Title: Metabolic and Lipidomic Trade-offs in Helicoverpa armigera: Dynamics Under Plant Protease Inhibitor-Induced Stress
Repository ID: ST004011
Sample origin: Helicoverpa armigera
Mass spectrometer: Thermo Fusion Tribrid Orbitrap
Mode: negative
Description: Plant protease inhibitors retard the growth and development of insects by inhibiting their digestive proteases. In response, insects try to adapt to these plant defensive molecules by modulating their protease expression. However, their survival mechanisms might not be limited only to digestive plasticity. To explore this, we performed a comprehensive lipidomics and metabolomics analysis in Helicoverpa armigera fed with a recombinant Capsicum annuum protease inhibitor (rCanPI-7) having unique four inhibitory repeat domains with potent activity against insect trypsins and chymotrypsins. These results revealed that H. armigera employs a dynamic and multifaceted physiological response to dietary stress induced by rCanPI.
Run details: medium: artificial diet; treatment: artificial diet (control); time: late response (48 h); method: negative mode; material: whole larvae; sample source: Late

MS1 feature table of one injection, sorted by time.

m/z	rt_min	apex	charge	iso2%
605.888	5.49	1.3e4	-	-
662.829	5.49	1.3e4	-	-
574.849	5.49	1.1e4	-	-
706.812	5.49	9.8e3	-	-
428.961	5.49	9.4e3	-	-
362.941	5.51	3.5e4	-	-
704.815	5.51	1.2e4	-	-
716.841	5.51	1.2e4	-	-
434.862	5.51	1.0e4	-	-
496.949	5.51	1.0e4	-	-
463.289	5.54	6.1e4	1	-
714.844	5.54	3.5e4	-	-
396.891	5.54	2.4e4	-	-
409.296	5.54	1.2e4	-	-
802.817	5.54	9.7e3	-	-
429.195	5.57	8.2e4	1	-
253.217	5.57	4.7e4	1	-
350.843	5.57	3.8e4	-	-
598.854	5.57	2.7e4	-	-
445.190	5.57	2.2e4	-	-
667.532	5.57	2.0e4	1	-
583.494	5.57	2.0e4	-	-
600.854	5.57	1.1e4	-	-
743.437	5.57	1.1e4	-	-
594.865	5.57	1.0e4	-	-
650.868	5.60	8.0e4	1	-
724.873	5.60	7.9e4	1	-
604.872	5.60	4.9e4	-	-
792.860	5.60	4.2e4	-	-
260.874	5.60	3.5e4	-	-
740.847	5.60	2.3e4	-	-
708.827	5.60	1.9e4	-	-
412.192	5.60	1.8e4	-	-
657.889	5.60	1.7e4	1	-
734.829	5.60	1.6e4	-	-
758.768	5.60	1.1e4	-	-
702.878	5.60	1.0e4	-	-
780.826	5.60	9.9e3	-	-
221.154	5.60	9.4e3	-	-
495.315	5.63	7.4e4	1	-
718.856	5.63	5.3e4	1	-
786.843	5.63	3.6e4	-	-
672.859	5.63	3.4e4	-	-
782.831	5.63	2.7e4	-	-
526.876	5.63	2.1e4	-	-
860.848	5.63	1.9e4	-	-
498.915	5.63	1.8e4	-	-
808.834	5.63	1.7e4	-	-
776.815	5.63	1.4e4	-	-
690.780	5.63	1.3e4	-	-
353.306	5.63	1.1e4	-	-
850.819	5.63	1.1e4	-	-
445.317	5.63	9.9e3	-	-
563.303	5.63	9.3e3	-	-
512.359	5.66	4.0e4	-	-
500.208	5.66	3.6e4	1	-
712.839	5.66	1.4e4	-	-
784.829	5.66	1.2e4	-	-
625.350	5.69	3.2e4	-	-
614.318	5.69	3.1e4	-	-
460.305	5.69	2.1e4	-	-
568.195	5.69	1.8e4	-	-
854.830	5.69	1.8e4	-	-
1057.258	5.69	1.6e4	1	-
466.354	5.69	9.8e3	-	-
649.334	5.72	8.8e4	1	-
717.321	5.72	5.5e4	1	-
853.296	5.72	3.7e4	1	-
921.283	5.72	2.4e4	1	-
989.271	5.72	2.0e4	-	-
451.343	5.72	1.4e4	-	-
639.305	5.72	1.4e4	-	-
775.280	5.72	1.3e4	-	-
665.317	5.72	1.3e4	-	-
779.291	5.72	1.2e4	-	-
1125.245	5.72	1.2e4	-	-
847.279	5.72	1.1e4	-	-
490.179	5.72	1.0e4	-	-
711.305	5.72	9.4e3	-	-
915.267	5.72	9.4e3	-	-
785.308	5.75	4.9e4	1	-
571.317	5.75	1.5e4	-	-
455.211	5.78	4.3e4	1	-
502.331	5.78	1.2e4	-	-
412.289	5.81	4.4e4	1	-
454.203	5.81	3.2e4	-	-
721.538	5.81	2.3e4	1	-
625.469	5.81	2.2e4	1	-
328.861	5.81	1.9e4	-	-
464.878	5.81	1.4e4	-	-
351.254	5.81	1.3e4	-	-
328.904	5.81	1.2e4	-	-
379.234	5.81	1.1e4	-	-
366.301	5.81	1.0e4	-	-
609.510	5.84	5.1e4	1	-
377.164	5.84	4.1e4	1	-
418.830	5.84	3.4e4	-	-
311.169	5.84	3.4e4	-	-
486.818	5.84	2.8e4	-	-
458.888	5.84	2.8e4	-	-
627.424	5.84	2.4e4	1	-
485.258	5.84	2.3e4	1	-
643.419	5.84	2.1e4	1	-
285.243	5.84	2.0e4	-	-
551.183	5.84	2.0e4	-	-
447.146	5.84	1.8e4	-	-
621.401	5.84	1.8e4	-	-
481.353	5.84	1.6e4	-	-
326.903	5.84	1.6e4	-	-
428.294	5.84	1.3e4	-	-
297.153	5.84	1.2e4	-	-
857.579	5.84	1.2e4	-	-
817.116	5.84	1.2e4	-	-
414.127	5.84	1.1e4	-	-
613.153	5.84	1.0e4	-	-
311.202	5.84	9.7e3	-	-
402.885	5.84	9.5e3	-	-
468.896	5.87	7.8e4	1	-
398.132	5.87	7.5e4	1	30
265.148	5.87	6.5e4	1	-
536.884	5.87	6.5e4	-	-
242.943	5.87	6.1e4	-	-
507.315	5.87	5.5e4	1	-
473.282	5.87	5.5e4	1	-
347.220	5.87	5.4e4	1	-
457.113	5.87	5.3e4	1	42
400.909	5.87	5.3e4	-	-
466.166	5.87	4.3e4	1	-
455.112	5.87	4.2e4	-	-
454.113	5.87	4.1e4	-	-
451.114	5.87	3.3e4	-	-
325.184	5.87	3.2e4	1	-
559.473	5.87	3.2e4	1	-
456.114	5.87	2.7e4	-	-
329.152	5.87	2.7e4	-	-
455.102	5.87	2.7e4	-	-
299.919	5.87	2.4e4	-	-
509.331	5.87	2.2e4	1	-
687.158	5.87	1.9e4	-	-
430.928	5.87	1.8e4	-	-
294.953	5.87	1.7e4	-	-
619.170	5.87	1.7e4	-	-
515.897	5.87	1.7e4	-	-
526.866	5.87	1.5e4	-	-
555.346	5.87	1.4e4	-	-
449.327	5.87	1.4e4	-	-
764.509	5.87	1.4e4	1	-
264.934	5.87	1.4e4	-	-
328.168	5.87	1.4e4	-	-
606.136	5.87	1.3e4	-	-
415.208	5.87	1.2e4	-	-
509.340	5.87	1.2e4	-	-
693.548	5.87	1.2e4	-	-
470.161	5.87	1.2e4	-	-
681.141	5.87	1.2e4	-	-
711.407	5.87	1.1e4	-	-
581.455	5.87	1.1e4	-	-
582.378	5.87	1.1e4	-	-
362.167	5.87	1.0e4	-	-
543.300	5.87	9.9e3	-	-
427.164	5.87	9.8e3	-	-
847.383	5.87	9.5e3	-	-
885.103	5.87	9.3e3	-	-
609.474	5.90	8.0e4	-	-
659.394	5.90	5.4e4	-	-
322.914	5.90	3.5e4	-	-
254.926	5.90	2.4e4	-	-
458.879	5.90	2.2e4	-	-
545.385	5.90	2.1e4	-	-
483.195	5.90	2.0e4	-	-
823.133	5.90	1.6e4	-	-
405.268	5.90	1.6e4	-	-
538.148	5.90	1.2e4	-	-
279.224	5.90	1.1e4	-	-
226.966	5.90	1.0e4	-	-
763.399	5.90	9.5e3	-	-
485.069	5.93	7.6e4	-	-
603.114	5.93	5.3e4	1	-
338.197	5.93	4.8e4	-	-
642.396	5.93	4.1e4	1	-
557.108	5.93	3.8e4	1	-
390.901	5.93	3.3e4	-	-
332.922	5.93	2.9e4	-	-
513.064	5.93	2.6e4	-	-
691.331	5.93	2.5e4	1	-
554.805	5.93	2.4e4	-	-
322.904	5.93	2.3e4	-	-
339.200	5.93	1.9e4	-	-
534.154	5.93	1.5e4	-	-
779.394	5.93	9.4e3	-	-
532.302	5.96	8.3e4	1	-
613.315	5.96	8.0e4	-	-
325.238	5.96	6.7e4	1	-
600.290	5.96	5.3e4	1	-
535.356	5.96	4.5e4	1	28
736.265	5.96	3.2e4	1	-
236.105	5.96	2.9e4	-	-
640.334	5.96	2.8e4	1	-
615.311	5.96	2.3e4	-	-
390.892	5.96	2.2e4	-	-
